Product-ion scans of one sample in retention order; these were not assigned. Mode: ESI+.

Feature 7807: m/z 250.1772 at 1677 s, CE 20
strong (>30%): 250.1768

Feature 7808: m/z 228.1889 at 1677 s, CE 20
strong (>30%): 67.0549 81.0703 95.0864 109.1017
medium (5-30%): 69.0704 83.0854 97.1017 151.1458 175.1477 193.1576

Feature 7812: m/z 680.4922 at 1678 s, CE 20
strong (>30%): 663.4575 664.4614
medium (5-30%): 607.3896

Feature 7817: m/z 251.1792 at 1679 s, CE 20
strong (>30%): 250.1789

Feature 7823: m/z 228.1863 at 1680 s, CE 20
strong (>30%): 67.0546 81.0707 83.0864 95.0862 109.1015
medium (5-30%): 69.0707 97.1018 123.1174 175.1481 193.1578

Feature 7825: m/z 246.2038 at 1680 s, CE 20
strong (>30%): 95.0870 246.2073

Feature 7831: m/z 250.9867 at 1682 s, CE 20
strong (>30%): 250.1793

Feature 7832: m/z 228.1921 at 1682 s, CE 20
strong (>30%): 67.0544 81.0711 83.0865 95.0863 109.1018
medium (5-30%): 69.0700 93.0707 97.1023 123.1166 175.1477

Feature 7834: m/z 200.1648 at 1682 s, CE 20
strong (>30%): 81.0703 95.0863

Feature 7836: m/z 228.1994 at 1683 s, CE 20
strong (>30%): 67.0546 81.0702 83.0860 95.0862 109.1017
medium (5-30%): 69.0707 97.1014 175.1474 193.1588

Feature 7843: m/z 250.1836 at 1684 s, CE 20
strong (>30%): 250.1781

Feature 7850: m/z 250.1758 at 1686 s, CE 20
strong (>30%): 250.1799

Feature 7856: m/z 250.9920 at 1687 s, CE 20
strong (>30%): 250.1781

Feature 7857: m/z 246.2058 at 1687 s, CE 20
strong (>30%): 246.2063

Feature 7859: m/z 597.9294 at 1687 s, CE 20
strong (>30%): 537.8846 555.8923

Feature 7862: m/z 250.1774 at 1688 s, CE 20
strong (>30%): 250.1792

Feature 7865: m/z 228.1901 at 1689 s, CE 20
strong (>30%): 67.0549 81.0707 95.0859 109.1019
medium (5-30%): 69.0709 83.0867 96.0894 97.1018 175.1460 193.1577

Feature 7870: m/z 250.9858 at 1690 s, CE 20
strong (>30%): 250.1776

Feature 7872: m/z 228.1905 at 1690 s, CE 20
strong (>30%): 67.0547 81.0703 83.0864 95.0858 109.1021
medium (5-30%): 69.0713 93.0711 97.0650 97.1015 175.1468

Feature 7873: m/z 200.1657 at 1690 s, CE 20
strong (>30%): 81.0714

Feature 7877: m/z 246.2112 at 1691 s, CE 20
strong (>30%): 246.2076

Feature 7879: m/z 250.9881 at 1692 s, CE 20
strong (>30%): 250.1789

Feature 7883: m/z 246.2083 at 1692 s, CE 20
strong (>30%): 246.2056

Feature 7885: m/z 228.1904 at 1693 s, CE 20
strong (>30%): 67.0544 81.0708 83.0858 95.0859 97.1017 109.1016
medium (5-30%): 69.0709 175.1473 193.1581

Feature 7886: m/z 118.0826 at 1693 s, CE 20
strong (>30%): 118.0859

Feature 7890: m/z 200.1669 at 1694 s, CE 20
strong (>30%): 81.0712 95.0867

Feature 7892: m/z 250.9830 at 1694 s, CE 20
strong (>30%): 241.9890

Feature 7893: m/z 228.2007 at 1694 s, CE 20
strong (>30%): 67.0542 69.0701 81.0705 83.0863 95.0866 109.1015
medium (5-30%): 97.1020 175.1458

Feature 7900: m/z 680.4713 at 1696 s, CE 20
strong (>30%): 663.4559 664.4625
medium (5-30%): 607.3955

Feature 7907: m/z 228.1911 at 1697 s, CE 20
strong (>30%): 81.0705 83.0862 95.0860 109.1014
medium (5-30%): 67.0544 69.0701 97.1016 175.1468

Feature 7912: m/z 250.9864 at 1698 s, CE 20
strong (>30%): 250.1752

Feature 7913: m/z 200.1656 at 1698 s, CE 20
strong (>30%): 95.0858

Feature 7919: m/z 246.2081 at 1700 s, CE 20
strong (>30%): 246.2065

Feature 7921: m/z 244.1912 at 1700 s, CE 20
strong (>30%): 228.1972

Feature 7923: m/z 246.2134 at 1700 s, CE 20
strong (>30%): 246.2051

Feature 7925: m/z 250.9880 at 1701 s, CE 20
strong (>30%): 241.9871

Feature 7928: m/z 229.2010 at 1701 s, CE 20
strong (>30%): 81.0706 83.0858 95.0862 109.1016
medium (5-30%): 67.0550 69.0705 93.0711 97.1011 111.0807 175.1466

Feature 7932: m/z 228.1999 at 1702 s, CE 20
strong (>30%): 83.0861 95.0863 109.1022
medium (5-30%): 67.0550 69.0702 81.0705 175.1469 193.1578

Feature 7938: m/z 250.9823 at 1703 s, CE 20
strong (>30%): 223.9743 241.9875

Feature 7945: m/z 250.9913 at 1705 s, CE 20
strong (>30%): 241.9873

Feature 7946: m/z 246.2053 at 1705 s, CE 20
strong (>30%): 246.2059

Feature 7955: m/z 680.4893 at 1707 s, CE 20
strong (>30%): 663.4554 664.4617

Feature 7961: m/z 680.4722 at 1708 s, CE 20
strong (>30%): 663.4576 664.4631
medium (5-30%): 607.3940

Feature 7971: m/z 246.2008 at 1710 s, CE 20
strong (>30%): 88.0756

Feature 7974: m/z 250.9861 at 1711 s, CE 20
strong (>30%): 196.9642 223.9762 241.9882

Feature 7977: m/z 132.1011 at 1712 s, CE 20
strong (>30%): 73.0655

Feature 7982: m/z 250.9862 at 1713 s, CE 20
strong (>30%): 196.9645 223.9775 241.9886 250.9868

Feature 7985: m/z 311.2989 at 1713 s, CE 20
strong (>30%): 91.0557

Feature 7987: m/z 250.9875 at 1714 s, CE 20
strong (>30%): 196.9643 223.9765 241.9875 250.9882

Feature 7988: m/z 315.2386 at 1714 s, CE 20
strong (>30%): 315.2322

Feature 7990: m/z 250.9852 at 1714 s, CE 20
strong (>30%): 196.9637 223.9770 241.9870 250.9871

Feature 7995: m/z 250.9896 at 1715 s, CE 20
strong (>30%): 196.9648 223.9756 241.9882 250.9881

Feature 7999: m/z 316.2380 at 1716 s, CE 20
strong (>30%): 315.2317

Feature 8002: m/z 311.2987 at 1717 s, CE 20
strong (>30%): 91.0552

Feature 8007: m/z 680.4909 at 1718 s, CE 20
strong (>30%): 663.4572 664.4640

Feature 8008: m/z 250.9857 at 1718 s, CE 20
strong (>30%): 196.9648 223.9767 241.9873

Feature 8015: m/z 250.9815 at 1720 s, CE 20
strong (>30%): 223.9769 241.9859

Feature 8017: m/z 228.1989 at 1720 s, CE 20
strong (>30%): 95.0864 109.1018
medium (5-30%): 83.0862

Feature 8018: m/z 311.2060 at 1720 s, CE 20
strong (>30%): 91.0546 311.2017

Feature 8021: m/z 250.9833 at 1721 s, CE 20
strong (>30%): 223.9768 241.9886

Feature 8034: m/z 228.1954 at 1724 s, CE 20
strong (>30%): 95.0859

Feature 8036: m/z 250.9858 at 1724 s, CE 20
strong (>30%): 223.9759 241.9866 250.9873

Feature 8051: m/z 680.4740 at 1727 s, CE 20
strong (>30%): 663.4544 664.4609

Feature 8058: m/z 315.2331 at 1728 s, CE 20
strong (>30%): 91.0550 315.2298

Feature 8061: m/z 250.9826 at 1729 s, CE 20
strong (>30%): 196.9642 223.9756 241.9867

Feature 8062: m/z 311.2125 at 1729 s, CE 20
strong (>30%): 91.0546

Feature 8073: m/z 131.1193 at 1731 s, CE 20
strong (>30%): 73.0652 86.0968

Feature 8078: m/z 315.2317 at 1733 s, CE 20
strong (>30%): 91.0549 315.2323

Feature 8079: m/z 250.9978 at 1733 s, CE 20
strong (>30%): 196.9645 223.9754 241.9870

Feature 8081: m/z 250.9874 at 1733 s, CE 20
strong (>30%): 196.9647 223.9760 241.9879 250.9895

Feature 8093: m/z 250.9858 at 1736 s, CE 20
strong (>30%): 196.9644 223.9759 241.9882

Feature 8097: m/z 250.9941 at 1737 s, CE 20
strong (>30%): 196.9646 223.9768 241.9878

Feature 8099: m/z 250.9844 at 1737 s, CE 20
strong (>30%): 196.9642 223.9769 241.9852 250.9857

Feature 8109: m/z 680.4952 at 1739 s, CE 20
strong (>30%): 663.4548 664.4595
medium (5-30%): 607.3964

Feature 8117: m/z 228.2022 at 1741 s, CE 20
strong (>30%): 95.0864 109.1017

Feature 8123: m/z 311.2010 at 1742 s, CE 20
strong (>30%): 91.0551 311.2006

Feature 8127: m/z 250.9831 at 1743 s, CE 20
strong (>30%): 196.9648 223.9771 241.9875

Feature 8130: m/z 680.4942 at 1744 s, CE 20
strong (>30%): 663.4567 664.4498
medium (5-30%): 607.3942 665.4645

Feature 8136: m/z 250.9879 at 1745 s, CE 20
strong (>30%): 196.9638 223.9757 241.9876 250.9863

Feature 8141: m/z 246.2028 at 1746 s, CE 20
strong (>30%): 246.2056

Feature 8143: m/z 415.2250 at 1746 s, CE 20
strong (>30%): 119.0851

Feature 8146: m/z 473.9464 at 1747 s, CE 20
strong (>30%): 473.9593

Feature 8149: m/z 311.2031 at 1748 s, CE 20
strong (>30%): 91.0553 311.2014

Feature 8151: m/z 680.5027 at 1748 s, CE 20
strong (>30%): 663.4571 664.4597
medium (5-30%): 607.3956 665.4570

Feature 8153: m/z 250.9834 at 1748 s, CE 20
strong (>30%): 196.9641 223.9758 241.9871 250.9871

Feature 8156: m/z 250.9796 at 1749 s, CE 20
strong (>30%): 196.9652 223.9744 241.9878

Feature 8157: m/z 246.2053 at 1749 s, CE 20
strong (>30%): 246.2089

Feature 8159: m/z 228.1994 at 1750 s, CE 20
strong (>30%): 67.0546 81.0704 83.0863 95.0868 109.1018

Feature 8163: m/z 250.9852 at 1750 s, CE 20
strong (>30%): 196.9649 223.9770 241.9877

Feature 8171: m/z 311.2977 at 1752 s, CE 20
strong (>30%): 91.0547

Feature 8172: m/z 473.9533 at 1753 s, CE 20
strong (>30%): 473.9625

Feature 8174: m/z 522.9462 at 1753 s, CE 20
strong (>30%): 272.9701

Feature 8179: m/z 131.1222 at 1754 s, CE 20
strong (>30%): 73.0656

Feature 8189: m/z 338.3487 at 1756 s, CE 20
strong (>30%): 90.0555

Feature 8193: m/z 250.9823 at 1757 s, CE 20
strong (>30%): 196.9652 223.9765 241.9873

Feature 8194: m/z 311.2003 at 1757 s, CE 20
strong (>30%): 91.0552 311.2030

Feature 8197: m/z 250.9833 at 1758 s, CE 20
strong (>30%): 196.9646 223.9759 241.9871

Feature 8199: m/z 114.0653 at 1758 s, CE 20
strong (>30%): 114.0661

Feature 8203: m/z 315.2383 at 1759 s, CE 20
strong (>30%): 91.0550

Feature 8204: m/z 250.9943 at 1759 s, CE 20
strong (>30%): 196.9632 223.9756 241.9881

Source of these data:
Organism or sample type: Homo sapiens
Mass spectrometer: Bruker Impact II QqTOF
Preparation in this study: Serum extracted with methanol and methyl tert-butyl ether, polar phase reconstituted in acetonitrile/water; HILIC (SeQuant ZIC-pHILIC) LC-MS/MS on Bruker Impact II QqTOF, data-dependent acquisition, positive mode.
Material: serum
Method: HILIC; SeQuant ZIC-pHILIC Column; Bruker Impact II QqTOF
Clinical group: compensated NAFLD-related cirrhosis
This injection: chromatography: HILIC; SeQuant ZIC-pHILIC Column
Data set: Cirrhosis-related metabolomics study
